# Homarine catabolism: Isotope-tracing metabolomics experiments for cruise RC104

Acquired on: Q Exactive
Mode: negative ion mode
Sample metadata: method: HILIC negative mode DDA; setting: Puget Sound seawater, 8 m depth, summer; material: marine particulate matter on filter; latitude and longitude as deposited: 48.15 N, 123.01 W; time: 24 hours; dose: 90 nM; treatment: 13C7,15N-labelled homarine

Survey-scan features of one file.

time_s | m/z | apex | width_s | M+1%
438 | 95.9509 | 3.6e4 | 16 | -
438 | 122.0347 | 2.4e4 | 24 | -
439 | 325.1839 | 1.3e4 | 67 | -
440 | 182.0483 | 6.6e4 | 19 | -
440 | 244.0492 | 3.1e4 | 20 | -
440 | 305.1114 | 1.6e4 | 23 | -
440 | 134.8649 | 1.2e4 | 37 | -
442 | 158.0072 | 7.3e4 | 273 | -
442 | 122.9745 | 4.6e4 | 16 | -
442 | 118.9407 | 3.0e4 | 23 | -
442 | 159.0764 | 2.4e4 | 15 | -
442 | 208.1098 | 1.1e4 | 13 | -
443 | 104.9267 | 2.0e4 | 36 | -
443 | 158.9335 | 1.5e4 | 25 | -
444 | 96.9684 | 6.6e4 | 70 | -
444 | 134.9594 | 1.3e4 | 20 | -
446 | 211.2787 | 5.3e4 | 17 | -
446 | 99.9244 | 1.3e4 | 81 | -
447 | 105.9346 | 3.7e4 | 92 | -
447 | 246.9293 | 2.1e4 | 49 | -
448 | 155.0815 | 2.7e4 | 20 | -
448 | 194.9389 | 1.5e4 | 44 | -
450 | 284.1329 | 2.4e4 | 23 | -
450 | 188.0919 | 2.3e4 | 20 | -
451 | 133.0508 | 3.6e4 | 12 | -
451 | 136.8619 | 1.3e4 | 13 | -
453 | 141.0002 | 7.0e4 | 23 | -
453 | 160.0604 | 4.3e4 | 15 | -
454 | 61.0165 | 5.4e4 | 5 | -
454 | 121.0282 | 2.7e4 | 10 | -
454 | 134.8637 | 2.3e4 | 59 | -
454 | 212.1242 | 1.6e4 | 15 | -
455 | 129.0373 | 4.4e4 | 7 | -
455 | 125.9895 | 1.6e4 | 17 | -
456 | 133.0508 | 8.6e4 | 5 | -
456 | 92.0240 | 8.4e4 | 10 | -
456 | 145.0508 | 7.5e4 | 8 | -
456 | 134.0348 | 6.0e4 | 5 | -
456 | 65.0132 | 4.7e4 | 11 | -
456 | 131.0350 | 4.2e4 | 12 | -
456 | 68.0128 | 3.8e4 | 13 | -
456 | 122.0347 | 3.3e4 | 9 | -
456 | 65.9972 | 2.7e4 | 12 | -
456 | 105.9881 | 2.6e4 | 68 | -
456 | 157.0507 | 2.4e4 | 9 | -
456 | 162.0662 | 2.4e4 | 11 | -
456 | 134.0712 | 2.1e4 | 9 | -
456 | 129.0181 | 1.8e4 | 25 | -
456 | 146.0712 | 1.7e4 | 15 | -
456 | 149.0458 | 1.6e4 | 11 | -
458 | 129.0311 | 5.8e4 | 21 | -
458 | 146.9722 | 4.6e4 | 16 | -
458 | 209.9681 | 3.7e4 | 12 | -
458 | 161.0445 | 2.8e4 | 56 | -
458 | 252.9371 | 1.6e4 | 15 | -
459 | 133.0445 | 3.8e4 | 17 | -
459 | 150.0161 | 3.3e4 | 18 | -
459 | 79.9560 | 2.2e4 | 12 | -
459 | 186.9650 | 2.0e4 | 13 | -
459 | 190.0089 | 1.8e4 | 21 | -
459 | 103.0387 | 1.4e4 | 11 | -
460 | 61.0166 | 7.9e4 | 16 | -
460 | 136.0504 | 5.6e4 | 9 | -
460 | 150.0662 | 3.4e4 | 17 | -
460 | 159.0663 | 3.4e4 | 11 | -
460 | 118.0398 | 3.2e4 | 19 | -
460 | 186.0776 | 3.1e4 | 12 | -
460 | 228.0693 | 2.7e4 | 47 | -
460 | 138.0661 | 2.6e4 | 12 | -
460 | 131.0442 | 2.6e4 | 11 | -
460 | 163.0615 | 2.4e4 | 20 | -
460 | 144.9565 | 1.7e4 | 16 | -
460 | 116.0241 | 1.2e4 | 19 | -
462 | 170.9958 | 5.8e4 | 20 | -
462 | 61.0360 | 3.7e4 | 31 | -
462 | 121.0282 | 3.1e4 | 42 | -
462 | 132.0412 | 2.6e4 | 14 | -
462 | 132.0475 | 2.3e4 | 12 | -
462 | 95.9841 | 1.2e4 | 13 | -
463 | 61.0168 | 7.8e4 | 4 | -
464 | 80.9638 | 7.2e4 | 148 | -
464 | 211.9123 | 3.8e4 | 8 | -
464 | 103.9976 | 2.1e4 | 34 | -
464 | 130.0344 | 1.4e4 | 21 | -
464 | 355.1871 | 1.2e4 | 20 | -
466 | 117.0908 | 1.3e4 | 44 | -
468 | 212.1322 | 3.3e4 | 10 | -
468 | 105.9881 | 3.0e4 | 6 | -
468 | 171.0666 | 2.4e4 | 5 | -
468 | 149.0597 | 1.3e4 | 26 | -
468 | 147.0189 | 1.2e4 | 14 | -
470 | 148.0426 | 5.8e4 | 18 | -
470 | 129.0374 | 4.8e4 | 9 | -
470 | 109.0047 | 1.3e4 | 22 | -
470 | 212.1235 | 1.8e4 | 7 | -
470 | 143.9144 | 1.6e4 | 15 | -
470 | 212.8765 | 1.3e4 | 9 | -
472 | 61.9980 | 2.7e4 | 13 | -
472 | 189.0871 | 1.2e4 | 26 | -
473 | 139.0153 | 7.6e4 | 20 | -
473 | 88.0390 | 5.3e4 | 124 | -
475 | 105.9346 | 3.2e4 | 37 | -
475 | 111.0187 | 2.3e4 | 29 | -
475 | 107.9328 | 2.0e4 | 27 | -
475 | 87.0074 | 1.9e4 | 26 | -
475 | 155.0008 | 1.7e4 | 19 | -
475 | 157.0107 | 1.5e4 | 43 | -
476 | 212.1307 | 3.7e4 | 121 | -
476 | 139.0501 | 1.6e4 | 9 | -
476 | 209.9681 | 1.5e4 | 7 | -
476 | 119.0337 | 1.3e4 | 42 | -
477 | 212.2360 | 2.9e4 | 31 | -
477 | 134.8649 | 1.5e4 | 35 | -
479 | 145.0508 | 8.0e4 | 8 | -
479 | 61.1148 | 7.1e4 | 5 | -
479 | 130.0399 | 5.4e4 | 8 | 18
479 | 131.0349 | 5.1e4 | 7 | -
479 | 211.9114 | 5.0e4 | 8 | -
479 | 118.0397 | 4.4e4 | 8 | -
479 | 148.0504 | 3.9e4 | 8 | -
479 | 147.0663 | 3.4e4 | 9 | -
479 | 164.0342 | 3.0e4 | 34 | -
479 | 107.0237 | 2.7e4 | 9 | -
479 | 162.0411 | 2.3e4 | 15 | -
479 | 146.0712 | 1.9e4 | 21 | -
479 | 175.0615 | 1.8e4 | 20 | -
479 | 144.0555 | 1.6e4 | 14 | -
479 | 177.0772 | 1.5e4 | 11 | -
479 | 136.8618 | 1.3e4 | 18 | -
479 | 189.0769 | 1.2e4 | 17 | -
480 | 172.9569 | 8.2e4 | 101 | -
480 | 211.2787 | 4.3e4 | 14 | -
480 | 132.8666 | 3.6e4 | 71 | -
480 | 355.1869 | 1.4e4 | 9 | -
480 | 74.0234 | 1.2e4 | 60 | -
481 | 136.8619 | 1.4e4 | 8 | -
481 | 142.9620 | 1.2e4 | 21 | -
484 | 61.1150 | 7.6e4 | 13 | -
484 | 132.0191 | 1.1e4 | 10 | -
485 | 141.0002 | 7.3e4 | 37 | -
485 | 95.9747 | 6.7e4 | 91 | -
485 | 266.0892 | 3.1e4 | 21 | -
485 | 146.0447 | 2.0e4 | 13 | -
485 | 114.9004 | 1.7e4 | 46 | -
487 | 267.0732 | 6.8e4 | 17 | 14
487 | 63.9912 | 2.2e4 | 57 | -
487 | 61.0255 | 1.6e4 | 73 | -
488 | 194.9389 | 1.5e4 | 25 | -
488 | 113.0343 | 1.4e4 | 17 | -
489 | 154.9463 | 2.6e4 | 34 | -
489 | 158.9553 | 1.7e4 | 54 | -
489 | 77.9682 | 1.1e4 | 11 | -
489 | 61.0078 | 1.1e4 | 20 | -
490 | 140.9644 | 7.5e4 | 25 | -
490 | 235.9530 | 2.8e4 | 18 | -
490 | 178.8143 | 2.5e4 | 16 | -
490 | 135.0300 | 1.7e4 | 12 | -
492 | 180.9571 | 5.5e4 | 21 | 23
492 | 176.8164 | 1.6e4 | 9 | -
492 | 212.0264 | 1.5e4 | 17 | -
493 | 222.9141 | 2.2e4 | 33 | -
493 | 132.9831 | 1.8e4 | 31 | -
493 | 268.0706 | 1.5e4 | 20 | -
494 | 156.9420 | 3.8e4 | 29 | -
494 | 246.9293 | 3.1e4 | 18 | -
494 | 160.8482 | 1.8e4 | 12 | -
494 | 148.9607 | 1.7e4 | 21 | -
496 | 212.1239 | 1.7e4 | 11 | -
498 | 143.1066 | 3.8e4 | 89 | -
498 | 203.0818 | 2.3e4 | 30 | -
498 | 165.0183 | 1.3e4 | 21 | -
498 | 135.0346 | 1.2e4 | 8 | -
500 | 252.8837 | 9.0e4 | 14 | -
500 | 211.2786 | 5.1e4 | 16 | -
500 | 96.9342 | 1.8e4 | 20 | -
502 | 133.0508 | 5.8e4 | 5 | -
502 | 159.0665 | 3.2e4 | 30 | -
502 | 164.8981 | 1.6e4 | 20 | -
502 | 94.9916 | 1.6e4 | 64 | -
502 | 90.9322 | 1.5e4 | 6 | -
505 | 154.0498 | 3.3e4 | 14 | -
505 | 118.9101 | 2.5e4 | 34 | -
505 | 345.1298 | 1.9e4 | 17 | -
505 | 78.9299 | 1.5e4 | 14 | -
506 | 141.0002 | 8.6e4 | 87 | -
506 | 180.8412 | 8.0e4 | 40 | -
506 | 162.8399 | 5.3e4 | 32 | -
506 | 354.8770 | 2.4e4 | 28 | -
506 | 80.9285 | 2.1e4 | 10 | -
506 | 302.7306 | 1.4e4 | 8 | -
506 | 112.9842 | 1.2e4 | 36 | -
507 | 167.8505 | 5.1e4 | 53 | -
507 | 470.8615 | 3.3e4 | 15 | -
507 | 459.8644 | 3.3e4 | 14 | -
507 | 245.8076 | 2.9e4 | 17 | -
507 | 222.8168 | 1.7e4 | 22 | -
508 | 205.9001 | 6.3e4 | 14 | -
508 | 80.9107 | 4.0e4 | 26 | -
508 | 80.9021 | 2.6e4 | 46 | -
508 | 260.7402 | 2.5e4 | 13 | -
509 | 264.7362 | 6.3e4 | 14 | -
509 | 158.8440 | 5.4e4 | 21 | -
509 | 262.7383 | 5.1e4 | 16 | -
509 | 203.9020 | 3.6e4 | 10 | -
509 | 468.8637 | 2.1e4 | 18 | -
509 | 240.8149 | 2.0e4 | 10 | -
509 | 157.0108 | 1.6e4 | 11 | -
511 | 160.8419 | 8.7e4 | 34 | -
511 | 61.0360 | 5.0e4 | 16 | -
511 | 457.8664 | 4.5e4 | 11 | -
511 | 61.0255 | 2.3e4 | 15 | -
511 | 231.9335 | 2.0e4 | 11 | -
511 | 472.8593 | 1.6e4 | 9 | -
511 | 123.6735 | 1.3e4 | 30 | -
512 | 209.9483 | 7.1e4 | 9 | -
512 | 375.6043 | 5.7e4 | 8 | -
512 | 65.0132 | 5.3e4 | 18 | -
512 | 292.6901 | 4.6e4 | 14 | -
512 | 99.0186 | 4.5e4 | 17 | -
512 | 373.6061 | 4.1e4 | 9 | -
512 | 233.9315 | 3.6e4 | 16 | -
512 | 124.0504 | 3.5e4 | 28 | -
512 | 61.1153 | 3.1e4 | 10 | -
512 | 455.8684 | 2.9e4 | 15 | -
512 | 207.8982 | 2.7e4 | 14 | -
512 | 121.0030 | 2.4e4 | 17 | -
513 | 220.7660 | 8.3e4 | 41 | -
513 | 389.6682 | 3.6e4 | 9 | -
513 | 212.1323 | 3.3e4 | 14 | -
513 | 242.0778 | 3.1e4 | 22 | -
513 | 266.7340 | 3.1e4 | 17 | -
513 | 377.6022 | 2.8e4 | 14 | -
513 | 80.8771 | 2.4e4 | 9 | -
513 | 80.9284 | 2.0e4 | 11 | -
513 | 123.6503 | 1.2e4 | 72 | -
515 | 110.0347 | 3.7e4 | 9 | -
515 | 137.0345 | 2.8e4 | 25 | -
515 | 108.0554 | 2.8e4 | 13 | -
515 | 134.0480 | 2.8e4 | 6 | -
515 | 176.0919 | 2.8e4 | 13 | -
515 | 125.0344 | 2.3e4 | 30 | -
515 | 78.8805 | 1.7e4 | 5 | -
515 | 179.8433 | 1.7e4 | 24 | -
516 | 356.8750 | 6.7e4 | 39 | -
516 | 298.6865 | 4.2e4 | 18 | -
516 | 220.8933 | 3.4e4 | 21 | -
516 | 212.0254 | 1.9e4 | 77 | -
517 | 105.0445 | 8.6e4 | 9 | -
517 | 92.0241 | 8.2e4 | 13 | -
517 | 134.0348 | 7.6e4 | 5 | -
517 | 82.0285 | 7.2e4 | 11 | -
517 | 131.0351 | 7.2e4 | 9 | -
517 | 120.0554 | 6.6e4 | 16 | -
517 | 211.2785 | 5.3e4 | 15 | -
517 | 130.0398 | 5.3e4 | 6 | -
517 | 148.0505 | 5.1e4 | 13 | -
517 | 68.0129 | 5.0e4 | 15 | -
517 | 121.0506 | 4.8e4 | 17 | -
517 | 163.0615 | 4.5e4 | 9 | -
517 | 118.0398 | 4.4e4 | 7 | -
517 | 300.6843 | 4.0e4 | 33 | -
517 | 147.0665 | 4.0e4 | 6 | -
517 | 65.9972 | 3.9e4 | 14 | -
517 | 157.0509 | 3.7e4 | 13 | -
517 | 61.0356 | 3.1e4 | 38 | -
517 | 186.0776 | 3.0e4 | 29 | -
517 | 108.0190 | 2.8e4 | 13 | -
517 | 138.0661 | 2.8e4 | 16 | -
517 | 146.0713 | 2.6e4 | 13 | -
517 | 235.9296 | 2.5e4 | 27 | -
517 | 200.8220 | 2.4e4 | 47 | -
517 | 96.0553 | 2.3e4 | 20 | -
517 | 144.0556 | 2.2e4 | 9 | -
517 | 336.3270 | 1.6e4 | 20 | -
517 | 149.0458 | 1.6e4 | 9 | -
517 | 162.9002 | 1.5e4 | 10 | -
517 | 79.0989 | 1.3e4 | 14 | -
518 | 82.0397 | 8.1e4 | 25 | -
518 | 247.8054 | 2.2e4 | 14 | -
518 | 80.9288 | 2.1e4 | 26 | -
518 | 173.0824 | 1.5e4 | 10 | -
518 | 160.9484 | 1.5e4 | 46 | -
519 | 138.0219 | 2.6e4 | 17 | -
519 | 144.9203 | 2.2e4 | 59 | -
519 | 115.0388 | 1.8e4 | 25 | -
521 | 121.0282 | 3.2e4 | 84 | -
521 | 171.8467 | 2.7e4 | 28 | -
521 | 136.9082 | 2.5e4 | 51 | -
521 | 215.0821 | 2.1e4 | 29 | -
521 | 71.0125 | 1.5e4 | 14 | -
522 | 358.8730 | 6.0e4 | 46 | -
522 | 61.0257 | 1.9e4 | 10 | -
522 | 215.9930 | 1.9e4 | 48 | -
522 | 286.7307 | 1.9e4 | 30 | -
522 | 161.0450 | 1.4e4 | 13 | -
522 | 211.7864 | 1.3e4 | 9 | -
523 | 78.9304 | 1.6e4 | 50 | -
525 | 80.9201 | 4.9e4 | 53 | -
525 | 78.9220 | 3.3e4 | 41 | -
525 | 156.9967 | 2.0e4 | 14 | -
525 | 196.8968 | 1.3e4 | 10 | -
526 | 142.9619 | 1.7e4 | 17 | -
528 | 134.9594 | 2.7e4 | 15 | -
528 | 360.8709 | 2.5e4 | 32 | -
528 | 61.0023 | 2.3e4 | 68 | -
528 | 151.0444 | 1.5e4 | 10 | -
529 | 211.2787 | 4.5e4 | 21 | -
529 | 212.0168 | 3.5e4 | 28 | -
529 | 78.9130 | 3.2e4 | 36 | -
529 | 120.9080 | 2.4e4 | 54 | -
529 | 138.9061 | 2.3e4 | 32 | -
529 | 377.6023 | 1.8e4 | 6 | -
529 | 160.9532 | 1.6e4 | 13 | -
529 | 94.9733 | 1.6e4 | 13 | -
530 | 208.1097 | 4.1e4 | 41 | -
530 | 391.6661 | 3.0e4 | 46 | -
530 | 80.8771 | 2.5e4 | 22 | -
530 | 106.9795 | 2.2e4 | 19 | -
530 | 206.1623 | 1.7e4 | 35 | -
531 | 212.2359 | 3.4e4 | 20 | -
531 | 172.0230 | 2.0e4 | 12 | -
531 | 94.9851 | 1.9e4 | 38 | -
531 | 78.9543 | 1.8e4 | 13 | -
531 | 80.9536 | 1.6e4 | 14 | -
532 | 254.8817 | 7.6e4 | 65 | -
532 | 94.9917 | 2.2e4 | 28 | -
532 | 284.7328 | 1.7e4 | 36 | -
532 | 139.0153 | 1.5e4 | 7 | -
533 | 175.0602 | 5.8e4 | 13 | -
533 | 61.1154 | 2.8e4 | 18 | -
533 | 101.0231 | 2.1e4 | 27 | -
533 | 63.9912 | 2.0e4 | 20 | -
533 | 146.0712 | 1.6e4 | 13 | -
533 | 240.8148 | 1.5e4 | 11 | -
533 | 80.7277 | 1.5e4 | 10 | -
535 | 226.7603 | 4.1e4 | 56 | -
535 | 133.0144 | 2.5e4 | 17 | -
535 | 330.8612 | 1.3e4 | 13 | -
536 | 116.0704 | 6.5e4 | 26 | -
536 | 298.6838 | 3.4e4 | 18 | -
536 | 61.0364 | 3.3e4 | 49 | -
536 | 159.0665 | 3.0e4 | 24 | -
536 | 177.0773 | 1.9e4 | 11 | -
537 | 299.6848 | 8.7e4 | 54 | -
539 | 212.0544 | 9.0e4 | 25 | -
539 | 96.9835 | 3.5e4 | 83 | -
539 | 87.0074 | 2.3e4 | 31 | -
540 | 169.8486 | 7.2e4 | 54 | -
540 | 212.8743 | 5.2e4 | 16 | -
540 | 212.0176 | 3.5e4 | 46 | -
540 | 61.0255 | 2.6e4 | 26 | -
540 | 164.8981 | 1.5e4 | 21 | -
540 | 377.6024 | 1.4e4 | 6 | -
540 | 417.2279 | 1.3e4 | 19 | -
541 | 211.2788 | 5.4e4 | 18 | -
541 | 300.6845 | 4.8e4 | 26 | -
541 | 111.0550 | 4.7e4 | 12 | -
541 | 90.9322 | 1.8e4 | 44 | -
541 | 202.8199 | 1.1e4 | 16 | -
542 | 143.9194 | 3.0e4 | 11 | -
542 | 212.1226 | 2.0e4 | 76 | -
542 | 160.9532 | 1.8e4 | 30 | -
542 | 227.2008 | 1.7e4 | 9 | -
542 | 212.0273 | 1.6e4 | 6 | -
543 | 308.6758 | 5.3e4 | 34 | -
543 | 78.9544 | 1.7e4 | 13 | -
543 | 124.0003 | 1.3e4 | 17 | -
543 | 178.8989 | 1.3e4 | 18 | -
543 | 284.7329 | 1.1e4 | 13 | -
545 | 151.0250 | 7.3e4 | 35 | -
545 | 165.8934 | 4.8e4 | 39 | -
545 | 307.6771 | 3.8e4 | 54 | -
545 | 148.9607 | 3.0e4 | 22 | -
545 | 134.9807 | 2.3e4 | 20 | -
545 | 61.0032 | 2.0e4 | 44 | -
545 | 178.0863 | 1.9e4 | 11 | -
545 | 248.9728 | 1.8e4 | 49 | -
545 | 80.7277 | 1.5e4 | 16 | -
545 | 79.0990 | 1.4e4 | 10 | -
546 | 140.9644 | 7.1e4 | 39 | -
546 | 132.9831 | 4.6e4 | 30 | -
546 | 165.0183 | 4.5e4 | 18 | -
546 | 172.9569 | 1.8e4 | 32 | -
546 | 158.9553 | 1.7e4 | 31 | -
547 | 163.0615 | 4.3e4 | 11 | -
547 | 97.0394 | 3.5e4 | 14 | -
547 | 147.0665 | 3.2e4 | 10 | -
547 | 157.0107 | 1.7e4 | 25 | -
547 | 108.0554 | 1.6e4 | 21 | -
547 | 196.8968 | 1.3e4 | 20 | -
547 | 133.9839 | 1.2e4 | 16 | -
547 | 213.0976 | 1.1e4 | 11 | -
549 | 105.0445 | 7.0e4 | 9 | -
549 | 123.0551 | 5.9e4 | 23 | -
549 | 136.0504 | 5.2e4 | 20 | -
549 | 131.0351 | 4.5e4 | 6 | -
549 | 150.0662 | 3.9e4 | 8 | -
549 | 68.0128 | 3.8e4 | 16 | -
549 | 94.9124 | 3.3e4 | 24 | -
549 | 157.0509 | 2.8e4 | 11 | -
